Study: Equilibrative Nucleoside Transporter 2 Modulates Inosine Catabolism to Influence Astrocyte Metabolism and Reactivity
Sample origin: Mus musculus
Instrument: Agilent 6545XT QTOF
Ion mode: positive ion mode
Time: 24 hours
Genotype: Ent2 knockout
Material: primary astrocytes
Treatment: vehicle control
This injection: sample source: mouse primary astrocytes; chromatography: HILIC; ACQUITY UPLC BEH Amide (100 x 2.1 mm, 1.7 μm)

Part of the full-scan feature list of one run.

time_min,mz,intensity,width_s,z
3.05,1023.102,6.9e2,4,1
3.05,387.035,4.5e2,3,-
3.05,898.086,3.4e2,3,-
3.05,878.104,3.4e2,2,-
3.05,399.028,2.7e2,4,-
3.06,876.106,9.8e2,3,-
3.06,1148.115,4.2e2,2,-
3.06,1143.162,3.9e2,2,-
3.06,150.000,2.9e2,4,-
3.06,751.093,1.1e3,3,-
3.06,273.014,8.7e2,7,-
3.06,395.024,4.2e2,2,-
3.07,96.996,4.2e2,3,-
3.07,585.553,3.7e2,3,-
3.07,108.995,3.5e2,3,-
3.08,163.974,1.4e3,3,-
3.09,670.041,4.1e2,2,-
3.09,435.982,3.9e2,2,-
3.10,260.069,1.0e3,4,-
3.10,129.102,7.4e2,9,-
3.11,120.102,1.2e3,11,-
3.11,248.149,1.2e3,9,-
3.11,185.960,1.1e3,4,-
3.11,123.055,9.5e2,5,-
3.11,112.076,8.9e2,9,-
3.11,131.118,5.2e2,5,-
3.11,310.965,4.8e2,2,-
3.11,104.082,3.5e2,7,-
3.11,332.956,3.4e2,2,-
3.11,81.913,3.1e2,4,-
3.11,92.050,1.3e3,7,-
3.11,83.911,1.1e3,23,-
3.11,316.982,6.4e2,3,-
3.11,111.055,5.3e2,4,-
3.11,245.971,3.6e2,5,-
3.11,328.223,3.0e2,4,-
3.12,202.180,5.6e2,20,-
3.12,304.169,2.6e2,2,-
3.13,241.154,1.3e3,23,-
3.13,102.091,5.4e2,11,-
3.13,143.154,4.7e2,11,-
3.13,91.054,4.2e2,11,-
3.13,78.034,4.2e2,2,-
3.13,148.097,3.5e2,16,-
3.13,79.042,2.5e2,3,-
3.14,98.060,9.5e2,12,-
3.14,90.091,8.8e2,7,-
3.14,101.008,8.6e2,12,-
3.14,100.076,5.3e2,12,-
3.14,125.026,5.2e2,11,-
3.14,99.977,3.7e2,7,-
3.14,113.060,3.5e2,4,-
3.15,143.019,8.1e2,12,-
3.15,164.127,6.5e2,10,-
3.15,84.996,5.7e2,12,-
3.16,172.181,5.9e2,14,-
3.16,229.155,5.7e2,21,-
3.16,83.999,5.7e2,12,-
3.16,202.155,4.3e2,4,-
3.16,93.057,3.7e2,6,-
3.16,196.169,2.8e2,8,-
3.16,262.981,5.0e2,8,-
3.16,198.086,3.9e2,4,-
3.16,231.026,3.0e2,8,-
3.17,75.092,8.1e2,14,-
3.17,142.035,5.5e2,10,-
3.17,158.092,3.2e2,6,-
3.18,110.071,7.5e2,12,-
3.18,158.996,7.2e2,11,-
3.18,93.070,6.4e2,19,-
3.18,139.076,4.6e2,12,-
3.18,156.077,3.1e2,6,-
3.18,183.102,2.5e2,5,-
3.19,113.071,1.3e3,7,-
3.19,113.115,1.1e3,13,-
3.20,211.069,1.4e3,5,-
3.20,83.060,1.3e3,14,-
3.20,149.024,4.4e2,7,-
3.20,140.002,3.7e2,10,-
3.20,101.070,3.6e2,5,-
3.20,213.207,3.4e2,10,-
3.20,126.103,2.6e2,4,-
3.21,335.105,1.3e3,4,-
3.21,194.117,1.0e3,13,-
3.21,147.077,5.9e2,7,-
3.21,77.038,4.2e2,13,-
3.21,189.086,3.6e2,4,-
3.21,158.081,3.4e2,4,-
3.21,107.086,3.3e2,3,-
3.21,90.935,2.8e2,6,-
3.21,103.955,1.1e3,12,-
3.21,110.096,1.1e3,13,-
3.21,97.065,1.1e3,12,-
3.21,109.076,7.2e2,9,-
3.21,236.149,7.0e2,6,-
3.21,142.142,5.9e2,14,-
3.21,157.169,5.6e2,13,-
3.21,124.077,4.0e2,7,-
3.21,174.087,3.8e2,7,-
3.21,119.089,3.5e2,8,-
